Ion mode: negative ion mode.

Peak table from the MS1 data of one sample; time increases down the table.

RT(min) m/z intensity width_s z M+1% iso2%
10.22 187.883 1.7e1 12 - - -
10.22 316.753 1.5e1 4 - - -
10.22 104.923 1.2e1 20 - - -
10.22 420.778 1.1e1 8 - - -
10.24 300.780 2.1e1 12 - - -
10.24 222.818 1.2e1 8 - - -
10.24 528.665 9.4e0 9 - - -
10.24 112.980 9.3e0 28 - - -
10.25 174.857 2.9e1 28 - - -
10.25 297.794 1.5e1 6 - - -
10.25 316.852 1.5e1 13 - - -
10.25 219.821 1.3e1 9 - - -
10.25 356.726 1.1e1 9 - - -
10.27 342.841 2.5e1 28 - - -
10.27 186.886 1.0e1 22 - - -
10.27 632.555 9.8e0 8 - - -
10.29 340.849 2.1e1 4 - - -
10.29 627.634 1.0e1 12 - - -
10.31 324.747 1.2e1 8 - - -
10.31 241.857 1.1e1 10 - - -
10.31 174.895 1.0e1 12 - - -
10.32 260.808 2.3e1 9 - - -
10.32 303.772 1.9e1 9 - - -
10.32 533.704 1.8e1 10 - - -
10.32 239.862 1.6e1 19 - - -
10.32 198.894 9.6e0 6 - - -
10.34 201.887 1.2e1 9 - - -
10.34 445.683 1.0e1 9 - - -
10.36 117.925 1.8e1 16 - - -
10.36 118.921 1.2e1 12 - - -
10.36 237.859 1.0e1 13 - - -
10.36 498.714 9.8e0 7 - - -
10.36 192.924 6.1e0 9 - - -
10.37 307.770 2.6e1 8 - - -
10.37 163.885 1.8e1 7 - - -
10.37 145.891 1.7e1 21 - - -
10.37 503.712 1.3e1 7 - - -
10.39 418.779 1.8e1 5 - - -
10.39 259.806 1.7e1 11 - - -
10.39 206.873 1.0e1 9 - - -
10.39 248.930 9.3e0 8 - - -
10.41 244.849 2.1e1 10 - - -
10.41 320.747 2.0e1 6 - - -
10.41 235.811 8.1e0 9 - - -
10.42 429.781 2.9e1 27 - - -
10.42 176.852 1.7e1 20 - - -
10.42 180.934 1.2e1 13 - - -
10.42 245.810 1.0e1 18 - - -
10.42 158.935 9.6e0 14 - - -
10.42 530.706 7.1e0 6 - - -
10.44 166.882 1.7e1 10 - - -
10.44 312.779 1.6e1 10 - - -
10.44 587.581 1.2e1 11 - - -
10.44 250.931 9.2e0 19 - - -
10.44 419.774 8.1e0 10 - - -
10.46 136.886 1.3e1 13 - - -
10.46 319.740 1.2e1 6 - - -
10.46 208.864 9.6e0 14 - - -
10.46 564.701 8.1e0 8 - - -
10.46 505.693 7.1e0 9 - - -
10.48 259.810 1.4e1 11 - - -
10.51 262.805 2.1e1 11 - - -
10.51 490.757 1.8e1 14 - - -
10.51 104.926 1.2e1 24 - - -
10.51 134.884 9.5e0 5 - - -
10.53 142.891 1.8e1 12 - - -
10.54 320.750 2.1e1 10 - - -
10.54 204.881 1.6e1 23 - - -
10.54 214.819 1.4e1 8 - - -
10.54 199.843 7.1e0 8 - - -
10.56 101.964 2.2e1 37 - - -
10.56 184.885 1.6e1 11 - - -
10.56 401.789 1.4e1 11 - - -
10.58 222.818 1.3e1 12 - - -
10.59 117.924 1.5e1 10 - - -
10.59 642.584 1.0e1 6 - - -
10.61 308.773 2.9e1 23 - - -
10.61 248.930 1.1e1 8 - - -
10.61 239.810 8.1e0 8 - - -
10.63 322.740 2.2e1 5 - - -
10.63 180.935 1.4e1 7 - - -
10.63 653.632 6.2e0 8 - - -
10.65 365.705 1.3e1 4 - - -
10.65 187.884 1.1e1 7 - - -
10.65 475.784 9.5e0 9 - - -
10.65 192.877 8.1e0 10 - - -
10.68 163.884 1.4e1 14 - - -
10.68 176.888 1.3e1 6 - - -
10.68 479.709 8.1e0 10 - - -
10.70 258.819 2.0e1 8 - - -
10.71 174.892 2.0e1 8 - - -
10.73 320.746 2.3e1 9 - - -
10.73 189.879 1.2e1 6 - - -
10.73 250.851 1.0e1 10 - - -
10.75 340.847 2.7e1 9 - - -
10.75 414.749 1.7e1 12 - - -
10.75 319.754 1.5e1 13 - - -
10.75 263.804 9.2e0 9 - - -
10.76 142.887 2.4e1 13 - - -
10.76 166.880 1.9e1 8 - - -
10.76 402.707 1.0e1 13 - - -
10.78 310.770 2.4e1 16 - - -
10.80 364.720 1.9e1 9 - - -
10.82 429.787 2.8e1 18 - - -
10.82 217.824 1.3e1 7 - - -
10.82 118.923 1.1e1 8 - - -
10.83 494.713 1.9e1 11 - - -
10.83 245.806 1.4e1 5 - - -
10.83 402.794 1.2e1 8 - - -
10.83 300.855 1.2e1 8 - - -
10.83 365.717 8.4e0 5 - - -
10.85 237.859 1.1e1 7 - - -
10.87 308.778 2.7e1 6 - - -
10.87 102.932 2.6e1 9 - - -
10.87 188.880 1.9e1 6 - - -
10.87 145.891 1.8e1 10 - - -
10.87 166.884 1.7e1 13 - - -
10.88 305.775 2.3e1 31 - - -
10.88 531.699 2.0e1 7 - - -
10.88 564.675 1.1e1 5 - - -
10.90 101.961 1.7e1 20 - - -
10.90 401.789 1.4e1 9 - - -
10.90 318.740 1.4e1 7 - - -
10.90 256.084 1.2e1 8 - - -
10.92 118.891 5.9e0 8 - - -
10.93 214.824 1.1e1 8 - - -
10.93 314.737 1.0e1 6 - - -
10.95 259.810 1.2e1 12 - - -
10.97 140.893 2.6e1 37 - - -
10.97 142.890 2.6e1 19 - - -
10.97 319.738 1.6e1 6 - - -
10.97 174.893 1.4e1 8 - - -
10.97 136.886 1.3e1 14 - - -
10.97 651.643 9.1e0 8 - - -
10.99 301.771 2.4e1 10 - - -
10.99 260.810 1.8e1 10 - - -
10.99 218.820 1.7e1 9 - - -
11.00 322.740 1.8e1 10 - - -
11.00 637.583 1.2e1 9 - - -
11.00 459.769 1.0e1 13 - - -
11.02 492.697 1.6e1 9 - - -
11.02 192.879 1.1e1 11 - - -
11.04 306.774 2.7e1 15 - - -
11.04 100.929 2.4e1 15 - - -
11.04 201.886 1.4e1 12 - - -
11.04 112.984 8.1e0 12 - - -
11.04 224.817 7.1e0 14 - - -
11.05 344.836 2.1e1 6 - - -
11.05 234.863 1.1e1 5 - - -
11.05 503.713 1.1e1 8 - - -
11.05 250.854 1.0e1 13 - - -
11.05 178.876 6.1e0 7 - - -
11.07 265.138 1.2e1 6 - - -
11.09 259.809 1.4e1 7 - - -
11.10 301.780 1.9e1 10 - - -
11.12 140.896 2.0e1 22 - - -
11.12 636.589 1.0e1 8 - - -
11.14 144.890 2.7e1 27 - - -
11.14 529.695 1.4e1 6 - - -
11.16 342.849 2.2e1 13 - - -
11.16 174.889 1.8e1 15 - - -
11.17 220.826 1.9e1 13 - - -
11.17 358.716 1.2e1 7 - - -
11.19 270.858 2.9e1 7 - - -
11.19 308.774 2.6e1 15 - - -
11.19 302.772 2.6e1 8 - - -
11.19 117.923 1.9e1 31 - - -
11.19 183.006 8.1e0 9 - - -
11.21 143.895 2.6e1 31 - - -
11.21 201.887 1.9e1 11 - - -
11.21 176.852 1.8e1 15 - - -
11.21 163.885 1.7e1 14 - - -
11.21 238.860 1.6e1 9 - - -
11.21 204.879 1.6e1 17 - - -
11.21 118.924 1.5e1 9 - - -
11.21 494.721 1.4e1 12 - - -
11.21 218.816 1.0e1 7 - - -
11.21 212.849 7.1e0 10 - - -
11.21 493.683 6.1e0 9 - - -
11.21 337.780 6.1e0 9 - - -
11.22 262.811 2.7e1 14 - - -
11.24 457.770 1.5e1 5 - - -
11.26 429.790 2.5e1 12 - - -
11.26 198.884 8.1e0 7 - - -
11.27 418.775 1.7e1 8 - - -
11.27 158.930 1.4e1 9 - - -
11.27 178.846 1.1e1 9 - - -
11.27 234.860 1.1e1 6 - - -
11.27 420.768 9.7e0 5 - - -
11.29 270.854 2.7e1 22 - - -
11.29 145.889 1.7e1 9 - - -
11.31 100.926 2.6e1 10 - - -
11.31 614.649 1.1e1 8 - - -
11.31 732.532 5.1e0 9 - - -
11.33 242.853 2.7e1 10 - - -
11.38 319.750 1.5e1 7 - - -
11.38 562.684 1.4e1 15 - - -
11.38 250.855 1.0e1 10 - - -
11.39 148.900 1.9e1 7 - - -
11.41 566.698 1.2e1 13 - - -
